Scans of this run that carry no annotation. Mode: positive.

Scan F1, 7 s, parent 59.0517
1. (43.023,1.00)
2. (42.023,0.10)
3. (42.015,0.09)

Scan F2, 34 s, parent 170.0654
1. (129.042,0.07)
2. (129.037,0.02)
3. (111.029,0.04)
4. (111.012,0.07)
5. (110.008,0.23)
6. (86.992,0.30)
7. (85.031,0.09)
8. (70.983,0.04)
9. (69.983,0.08)
10. (68.983,1.00)
11. (67.022,0.04)
12. (66.022,0.07)

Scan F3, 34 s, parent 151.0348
1. (114.988,0.12)
2. (110.009,0.31)
3. (86.995,0.09)
4. (82.015,0.02)
5. (68.984,1.00)
6. (66.021,0.18)

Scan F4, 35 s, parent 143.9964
1. (84.960,1.00)
2. (71.952,0.12)
3. (40.973,0.10)

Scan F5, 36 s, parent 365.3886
1. (344.882,0.05)
2. (214.916,1.00)
3. (170.927,0.40)
4. (158.926,0.11)
5. (140.916,0.42)
6. (96.934,0.03)
7. (84.960,0.24)

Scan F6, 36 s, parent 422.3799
1. (344.896,0.07)
2. (344.872,0.35)
3. (232.928,0.02)
4. (214.916,1.00)
5. (198.944,0.20)
6. (170.923,0.20)
7. (158.926,0.06)
8. (140.914,0.22)
9. (84.959,0.12)

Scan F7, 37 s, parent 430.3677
1. (344.875,0.29)
2. (232.930,0.05)
3. (214.914,1.00)
4. (170.926,0.12)
5. (140.926,0.11)
6. (140.912,0.15)

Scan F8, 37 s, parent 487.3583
1. (474.845,0.26)
2. (474.820,0.23)
3. (458.857,0.05)
4. (348.863,0.16)
5. (344.882,0.70)
6. (214.917,1.00)
7. (198.942,0.09)
8. (170.924,0.22)
9. (140.912,0.31)
10. (96.923,0.02)
11. (84.960,0.04)

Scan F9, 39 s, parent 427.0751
1. (427.077,0.63)
2. (399.082,0.05)
3. (381.072,0.46)
4. (321.051,0.29)
5. (279.037,0.05)
6. (261.029,1.00)
7. (243.018,0.76)
8. (231.016,0.04)
9. (219.016,0.04)
10. (201.007,0.29)
11. (182.996,0.74)
12. (170.997,0.18)
13. (158.996,0.31)
14. (143.000,0.16)
15. (140.985,0.17)
16. (124.990,0.10)
17. (110.974,0.10)
18. (98.976,0.45)

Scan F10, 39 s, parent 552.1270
1. (381.069,0.98)
2. (362.103,0.12)
3. (321.062,0.16)
4. (321.050,0.12)
5. (291.037,1.00)
6. (270.036,0.33)
7. (249.026,0.10)
8. (240.029,0.25)
9. (240.020,0.32)
10. (231.016,0.37)
11. (210.012,0.53)
12. (201.008,0.48)
13. (191.037,0.08)
14. (180.005,1.00)
15. (171.002,0.24)
16. (164.995,0.15)
17. (149.990,0.46)
18. (110.975,0.08)

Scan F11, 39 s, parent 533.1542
1. (441.108,0.05)
2. (381.074,0.20)
3. (362.097,1.00)
4. (281.071,0.40)
5. (272.063,0.20)
6. (263.061,0.05)
7. (261.028,0.10)
8. (243.016,0.11)
9. (219.017,0.08)
10. (200.039,0.05)
11. (191.037,0.17)
12. (182.997,0.12)
13. (182.032,0.11)
14. (170.995,0.05)
15. (158.996,0.09)
16. (145.049,0.05)
17. (98.976,0.09)
18. (85.028,0.06)

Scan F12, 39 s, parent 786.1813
1. (786.182,0.34)
2. (723.214,0.02)
3. (723.180,0.11)
4. (723.131,0.02)
5. (444.066,1.00)
6. (441.097,0.03)
7. (381.071,0.08)
8. (365.106,0.04)
9. (321.057,0.03)
10. (282.012,0.04)
11. (261.029,0.09)
12. (243.017,0.04)
13. (158.997,0.02)

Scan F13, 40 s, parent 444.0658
1. (444.065,1.00)
2. (399.084,0.04)
3. (381.070,0.26)
4. (321.053,0.13)
5. (282.012,0.28)
6. (264.003,0.04)
7. (261.027,0.61)
8. (243.018,0.51)
9. (231.017,0.04)
10. (201.006,0.20)
11. (182.997,0.37)
12. (170.996,0.16)
13. (158.997,0.47)
14. (143.001,0.06)
15. (140.985,0.09)
16. (124.992,0.06)
17. (110.974,0.08)
18. (98.976,0.37)

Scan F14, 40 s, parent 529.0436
1. (529.048,0.07)
2. (466.050,0.57)
3. (444.062,0.05)
4. (381.078,0.07)
5. (365.107,1.00)
6. (346.004,0.13)
7. (285.980,0.02)
8. (261.030,0.06)
9. (243.974,0.09)
10. (243.950,0.03)
11. (243.023,0.05)
12. (203.052,0.05)
13. (201.012,0.03)
14. (183.951,0.16)
15. (182.997,0.03)
16. (158.993,0.02)
17. (98.976,0.05)

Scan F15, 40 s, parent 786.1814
1. (786.182,0.23)
2. (723.188,0.17)
3. (444.065,1.00)
4. (381.070,0.12)
5. (365.108,0.11)
6. (321.050,0.03)
7. (282.010,0.04)
8. (261.027,0.08)
9. (243.017,0.03)

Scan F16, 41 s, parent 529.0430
1. (529.051,0.05)
2. (466.080,0.03)
3. (466.047,0.55)
4. (444.068,0.16)
5. (365.105,1.00)
6. (346.003,0.12)
7. (321.058,0.02)
8. (303.997,0.03)
9. (285.987,0.07)
10. (261.024,0.03)
11. (243.974,0.12)
12. (243.021,0.04)
13. (203.055,0.08)
14. (183.953,0.16)
15. (183.000,0.04)

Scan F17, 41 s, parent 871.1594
1. (808.209,0.04)
2. (808.167,0.26)
3. (808.127,0.16)
4. (745.160,0.06)
5. (745.140,0.06)
6. (529.048,0.81)
7. (466.048,0.93)
8. (444.053,0.03)
9. (365.106,1.00)
10. (346.010,0.04)
11. (283.012,0.06)
12. (243.977,0.05)
13. (127.038,0.05)
14. (85.030,0.03)

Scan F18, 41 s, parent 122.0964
1. (122.095,1.00)
2. (120.079,0.19)
3. (107.074,0.40)
4. (106.065,0.33)
5. (92.047,0.13)
6. (91.052,0.22)
7. (81.070,0.14)
8. (80.940,0.05)
9. (80.061,0.07)
10. (80.051,0.07)
11. (79.054,0.46)
12. (78.034,0.03)
13. (77.040,0.40)
14. (54.942,0.06)
15. (53.039,0.12)
16. (51.025,0.07)
17. (50.019,0.06)

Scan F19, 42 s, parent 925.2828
1. (925.292,0.30)
2. (907.293,0.53)
3. (907.271,0.15)
4. (907.248,0.34)
5. (824.131,0.14)
6. (813.239,1.00)
7. (801.206,0.50)
8. (583.143,0.06)
9. (583.104,0.12)
10. (583.071,0.18)
11. (453.121,0.27)
12. (453.112,0.11)
13. (365.088,0.29)
14. (361.103,0.24)
15. (359.105,0.14)
16. (199.073,0.05)

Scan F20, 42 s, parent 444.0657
1. (444.065,1.00)
2. (381.072,0.21)
3. (321.055,0.14)
4. (282.013,0.24)
5. (264.005,0.05)
6. (261.029,0.59)
7. (243.018,0.53)
8. (231.020,0.05)
9. (201.006,0.17)
10. (182.996,0.39)
11. (170.996,0.18)
12. (158.997,0.39)
13. (152.987,0.04)
14. (143.001,0.06)
15. (140.986,0.11)
16. (124.992,0.04)
17. (110.977,0.07)
18. (98.976,0.36)

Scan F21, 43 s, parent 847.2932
1. (441.028,0.18)
2. (325.115,1.00)
3. (163.056,0.41)
4. (145.047,0.07)
5. (126.053,0.03)

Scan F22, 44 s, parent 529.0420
1. (466.042,0.44)
2. (365.103,1.00)
3. (345.999,0.20)
4. (286.002,0.03)
5. (261.024,0.06)
6. (243.987,0.09)
7. (243.024,0.07)
8. (203.054,0.07)
9. (183.951,0.21)
10. (170.991,0.03)

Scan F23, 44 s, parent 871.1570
1. (871.170,0.39)
2. (808.184,0.20)
3. (808.142,0.47)
4. (529.059,0.68)
5. (529.036,0.44)
6. (466.049,1.00)
7. (466.033,0.56)
8. (365.108,0.82)
9. (346.008,0.04)
10. (145.049,0.11)

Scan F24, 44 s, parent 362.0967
1. (362.096,0.38)
2. (281.071,1.00)
3. (272.063,0.65)
4. (261.026,0.48)
5. (243.016,0.22)
6. (219.017,0.48)
7. (201.010,0.36)
8. (191.041,0.43)
9. (182.997,0.31)
10. (182.033,0.27)
11. (170.995,0.45)
12. (161.024,0.22)
13. (158.997,0.65)
14. (145.051,0.26)
15. (143.018,0.20)
16. (98.975,0.32)
17. (97.029,0.24)
18. (85.032,0.81)

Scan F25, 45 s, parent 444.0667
1. (444.065,1.00)
2. (381.073,0.23)
3. (381.045,0.08)
4. (321.050,0.08)
5. (282.013,0.28)
6. (261.029,0.54)
7. (243.018,0.63)
8. (219.015,0.10)
9. (201.007,0.42)
10. (182.996,0.87)
11. (170.999,0.42)
12. (158.996,0.83)
13. (143.001,0.08)
14. (140.986,0.16)
15. (124.989,0.07)
16. (110.975,0.15)
17. (98.975,0.81)
18. (84.962,0.10)

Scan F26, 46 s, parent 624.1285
1. (444.062,1.00)
2. (281.999,0.12)
3. (261.031,0.16)
4. (243.021,0.06)
5. (171.000,0.07)

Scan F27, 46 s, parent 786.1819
1. (786.183,0.44)
2. (723.207,0.08)
3. (723.186,0.05)
4. (723.173,0.06)
5. (444.067,1.00)
6. (442.684,0.03)
7. (381.080,0.06)
8. (365.109,0.13)
9. (365.087,0.05)
10. (282.013,0.10)
11. (261.026,0.11)
12. (243.015,0.04)
13. (231.014,0.03)
14. (201.008,0.03)

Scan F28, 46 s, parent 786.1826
1. (444.064,1.00)
2. (441.103,0.09)
3. (381.072,0.26)
4. (321.053,0.27)
5. (282.013,0.18)
6. (261.033,0.08)
7. (261.023,0.07)
8. (243.009,0.05)
9. (170.997,0.03)
10. (158.992,0.06)

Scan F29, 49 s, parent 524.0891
1. (444.075,0.42)
2. (444.060,1.00)
3. (381.067,0.18)
4. (282.015,0.09)
5. (261.042,0.06)
6. (261.025,0.14)
7. (243.019,0.14)
8. (201.010,0.11)
9. (201.000,0.04)
10. (182.999,0.04)
11. (170.993,0.08)
12. (158.997,0.13)
13. (98.973,0.04)

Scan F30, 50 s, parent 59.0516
1. (59.049,0.10)
2. (43.021,1.00)
3. (42.012,0.30)
4. (41.042,0.04)

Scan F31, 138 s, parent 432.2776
1. (432.283,0.13)
2. (415.283,0.17)
3. (415.254,1.00)
4. (414.148,0.13)
5. (414.111,0.13)
6. (390.033,0.08)
7. (340.078,0.16)
8. (265.167,0.10)
9. (249.083,0.03)
10. (221.134,0.03)
11. (177.110,0.26)
12. (163.076,0.08)
13. (133.086,0.53)
14. (89.061,0.69)
15. (45.036,0.34)

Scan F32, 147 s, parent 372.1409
1. (356.070,0.99)
2. (355.107,0.37)
3. (327.201,0.62)
4. (268.005,0.88)
5. (267.984,0.12)
6. (266.998,1.00)
7. (263.058,0.16)
8. (251.967,0.54)
9. (250.971,0.31)
10. (225.116,0.15)
11. (223.091,0.11)
12. (153.987,0.12)
13. (149.053,0.12)
14. (133.088,0.13)
15. (89.060,0.30)
16. (84.965,0.17)
17. (73.048,0.78)
18. (46.068,0.21)

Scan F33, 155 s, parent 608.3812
1. (608.377,0.93)
2. (591.362,1.00)
3. (591.337,0.11)
4. (221.130,0.10)
5. (207.140,0.07)
6. (177.112,0.19)
7. (133.087,0.52)
8. (131.068,0.05)
9. (89.062,0.50)
10. (87.044,0.09)
11. (45.037,0.08)

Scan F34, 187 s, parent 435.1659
1. (417.187,0.19)
2. (417.156,0.41)
3. (389.128,0.14)
4. (387.131,0.16)
5. (373.136,0.14)
6. (372.189,0.18)
7. (355.102,0.18)
8. (318.086,0.17)
9. (277.096,0.16)
10. (263.099,0.19)
11. (233.081,0.25)
12. (219.103,0.18)
13. (209.076,0.15)
14. (187.077,0.16)
15. (181.050,1.00)
16. (177.049,0.24)
17. (167.071,0.35)
18. (157.083,0.28)

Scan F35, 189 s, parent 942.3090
1. (925.288,1.00)
2. (925.227,0.14)
3. (907.295,0.42)
4. (907.265,1.00)
5. (907.239,0.26)
6. (831.226,0.18)
7. (813.242,0.85)
8. (813.216,0.13)
9. (803.271,0.27)
10. (801.232,0.18)
11. (719.178,0.46)
12. (707.192,0.21)
13. (455.152,0.13)
14. (453.143,0.30)
15. (451.122,0.13)
16. (359.094,0.39)
17. (347.090,0.19)
18. (199.076,0.18)

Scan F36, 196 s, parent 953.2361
1. (953.225,0.05)
2. (935.270,0.27)
3. (935.234,1.00)
4. (917.223,0.28)
5. (917.174,0.10)
6. (907.281,0.05)
7. (907.235,0.20)
8. (889.221,0.03)
9. (581.129,0.02)
10. (493.091,0.09)
11. (463.068,0.05)
12. (359.093,0.12)

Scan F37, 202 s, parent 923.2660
1. (829.216,0.75)
2. (601.152,0.24)
3. (573.161,0.18)
4. (573.142,0.18)
5. (453.134,1.00)
6. (435.132,0.05)
7. (359.108,0.14)
8. (359.091,0.37)
9. (347.099,0.18)
10. (229.082,0.26)
11. (215.069,0.15)
12. (121.030,0.35)

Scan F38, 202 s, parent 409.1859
1. (374.160,0.41)
2. (373.196,0.20)
3. (359.160,0.40)
4. (331.113,0.19)
5. (314.145,0.31)
6. (314.137,0.19)
7. (301.120,0.18)
8. (237.103,0.22)
9. (235.100,0.27)
10. (225.123,0.40)
11. (211.101,0.41)
12. (206.093,1.00)
13. (191.070,0.34)
14. (184.084,0.19)
15. (167.071,0.55)
16. (151.069,0.26)
17. (149.060,0.17)
18. (145.100,0.17)

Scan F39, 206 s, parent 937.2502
1. (937.237,1.00)
2. (919.264,0.08)
3. (919.221,0.08)
4. (863.217,0.05)
5. (789.179,0.10)
6. (555.141,0.04)
7. (453.136,0.15)
8. (361.104,0.05)
9. (359.095,0.03)

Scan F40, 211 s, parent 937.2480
1. (937.252,1.00)
2. (891.243,0.16)
3. (873.205,0.02)
4. (863.284,0.04)
5. (863.241,0.10)
6. (863.205,0.01)
7. (843.216,0.01)
8. (797.241,0.01)
9. (797.181,0.03)
10. (785.230,0.01)
11. (785.169,0.01)
12. (769.237,0.01)
13. (769.212,0.03)
14. (497.116,0.01)
15. (451.123,0.01)
16. (409.112,0.01)
17. (359.100,0.02)
18. (307.105,0.01)

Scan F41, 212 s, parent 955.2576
1. (955.267,0.49)
2. (937.282,0.65)
3. (937.235,1.00)
4. (919.266,0.38)
5. (919.228,0.39)
6. (919.197,0.21)
7. (817.227,0.14)
8. (813.189,0.23)
9. (799.235,0.55)
10. (799.205,0.62)
11. (797.203,0.18)
12. (797.171,0.21)
13. (693.182,0.23)
14. (453.145,0.16)
15. (451.126,0.33)
16. (345.071,0.09)
17. (199.077,0.11)
18. (121.029,0.14)

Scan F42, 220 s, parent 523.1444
1. (482.121,1.00)
2. (307.057,0.40)
3. (229.084,0.55)
4. (165.070,0.18)
5. (123.045,0.05)

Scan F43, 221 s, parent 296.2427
1. (251.199,0.07)
2. (251.184,0.29)
3. (149.028,0.09)
4. (133.085,0.10)
5. (89.061,0.15)
6. (46.067,1.00)
7. (45.041,0.05)

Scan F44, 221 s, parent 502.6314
1. (491.097,0.25)
2. (491.069,0.22)
3. (482.133,0.25)
4. (426.097,0.26)
5. (421.097,0.39)
6. (399.050,0.38)
7. (387.059,0.47)
8. (383.018,0.22)
9. (369.050,0.43)
10. (316.072,0.40)
11. (307.062,0.22)
12. (281.010,0.21)
13. (229.087,1.00)
14. (215.083,0.22)
15. (215.067,0.50)
16. (211.073,0.38)
17. (199.073,0.92)
18. (107.051,0.78)

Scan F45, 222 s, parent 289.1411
1. (245.119,1.00)
2. (169.096,0.21)
3. (142.083,0.76)
4. (100.988,0.48)
5. (98.976,0.64)
6. (90.978,0.46)
7. (85.066,0.29)

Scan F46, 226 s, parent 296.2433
1. (251.190,0.53)
2. (251.175,0.08)
3. (195.123,0.03)
4. (194.870,0.03)
5. (149.022,0.17)
6. (145.122,0.09)
7. (134.098,0.04)
8. (133.086,0.06)
9. (89.060,0.14)
10. (57.075,0.04)
11. (46.068,1.00)
12. (45.043,0.02)
13. (45.036,0.05)

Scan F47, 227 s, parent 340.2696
1. (340.272,0.38)
2. (305.177,0.03)
3. (295.222,0.31)
4. (295.208,0.15)
5. (239.148,0.05)
6. (207.163,0.07)
7. (152.064,0.06)
8. (145.123,0.04)
9. (133.087,0.15)
10. (101.097,0.03)
11. (89.060,0.27)
12. (87.047,0.06)
13. (80.052,0.03)
14. (46.068,1.00)
15. (45.036,0.02)

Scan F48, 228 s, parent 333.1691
1. (231.910,1.00)
2. (230.884,0.25)
3. (181.054,0.44)
4. (135.086,0.19)
5. (98.984,0.49)
6. (71.049,0.42)

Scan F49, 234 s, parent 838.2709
1. (838.283,0.02)
2. (695.279,0.02)
3. (515.149,1.00)
4. (513.534,0.02)
5. (303.084,0.24)
6. (177.054,0.45)

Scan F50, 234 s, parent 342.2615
1. (289.141,0.54)
2. (183.117,0.43)
3. (115.060,0.34)
4. (101.950,0.96)
5. (81.070,1.00)

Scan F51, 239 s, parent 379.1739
1. (379.172,1.00)
2. (361.241,0.25)
3. (344.156,0.17)
4. (343.158,0.74)
5. (217.083,0.26)
6. (206.092,0.10)
7. (196.070,0.06)
8. (181.092,0.21)
9. (181.053,0.06)
10. (163.075,0.31)
11. (149.058,0.11)
12. (135.083,0.05)
13. (111.083,0.19)
14. (109.065,0.19)
15. (107.060,0.18)
16. (103.057,0.18)
17. (101.060,0.27)
18. (81.071,0.14)

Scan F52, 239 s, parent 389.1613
1. (389.158,0.20)
2. (356.072,1.00)
3. (325.179,0.46)
4. (269.106,0.33)
5. (268.003,0.66)
6. (265.090,0.16)
7. (255.122,0.16)
8. (206.067,0.22)
9. (165.088,0.10)
10. (151.036,0.25)
11. (149.028,0.18)
12. (149.015,0.12)
13. (137.097,0.12)
14. (137.058,0.18)
15. (129.060,0.17)
16. (85.064,0.09)
17. (81.073,0.18)
18. (73.051,0.22)

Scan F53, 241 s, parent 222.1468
1. (207.037,0.18)
2. (149.025,0.68)
3. (114.953,0.27)
4. (111.043,0.13)
5. (101.949,1.00)
6. (100.930,0.25)
7. (89.942,0.59)
8. (85.973,0.46)
9. (84.961,0.68)
10. (80.050,0.33)
11. (72.938,0.42)
12. (71.952,0.52)
13. (65.042,0.80)

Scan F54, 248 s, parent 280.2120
1. (150.026,1.00)
2. (149.024,0.88)
3. (122.034,0.12)
4. (93.032,0.03)
5. (77.041,0.02)
6. (73.029,0.02)
7. (65.041,0.03)
8. (57.072,0.10)
9. (46.069,0.32)

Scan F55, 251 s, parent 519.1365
1. (501.332,0.11)
2. (326.974,0.28)
3. (308.106,0.04)
4. (281.054,1.00)
5. (237.080,0.04)
6. (223.061,0.08)
7. (151.004,0.06)
8. (147.069,0.26)
9. (147.040,0.09)
10. (73.049,0.07)

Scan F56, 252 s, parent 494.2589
1. (494.252,1.00)
2. (373.157,0.41)
3. (364.183,0.40)
4. (345.151,0.64)
5. (311.195,0.09)
6. (277.137,0.09)
7. (243.136,0.08)
8. (241.112,0.25)
9. (235.090,0.08)
10. (221.140,0.24)
11. (197.094,0.30)
12. (191.089,0.15)
13. (177.055,0.14)
14. (155.074,0.26)
15. (145.104,0.29)
16. (123.082,0.12)
17. (69.037,0.18)
18. (46.068,0.88)

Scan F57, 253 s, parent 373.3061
1. (358.118,1.00)
2. (343.082,0.98)
3. (328.056,0.48)
4. (325.077,0.24)
5. (310.245,0.58)
6. (297.088,0.23)
7. (293.210,0.23)
8. (275.201,0.33)
9. (269.010,0.33)
10. (187.149,0.09)
11. (133.106,0.30)
12. (107.088,0.07)
13. (105.071,0.07)
14. (73.050,0.17)

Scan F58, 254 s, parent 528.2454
1. (493.165,0.24)
2. (332.092,0.39)
3. (316.044,0.19)
4. (145.068,0.06)
5. (80.050,1.00)
6. (69.036,0.04)

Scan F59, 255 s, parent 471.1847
1. (471.179,1.00)
2. (453.260,0.09)
3. (385.156,0.06)
4. (385.139,0.06)
5. (367.158,0.04)
6. (367.137,0.08)
7. (299.107,0.13)
8. (281.097,0.24)
9. (269.156,0.01)
10. (213.069,0.09)
11. (195.061,0.11)
12. (135.113,0.02)

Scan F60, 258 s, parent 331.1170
1. (331.116,0.88)
2. (289.110,0.13)
3. (257.079,0.09)
4. (232.204,0.05)
5. (230.890,0.07)
6. (229.089,0.05)
7. (221.082,0.76)
8. (206.055,0.57)
9. (191.031,0.11)
10. (165.051,0.07)
11. (163.077,0.06)
12. (137.025,1.00)
13. (109.032,0.06)
14. (107.053,0.08)
15. (105.070,0.05)
16. (103.056,0.05)
17. (98.984,0.20)
18. (81.036,0.16)

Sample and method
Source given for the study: unidentified soil organisms
Mass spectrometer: TripleTOF 5600
Method: positive mode, TripleTOF 5600
Material: soil
Title: Nitrogen deposition soil samples
Keywords: untargeted soil metabolomics
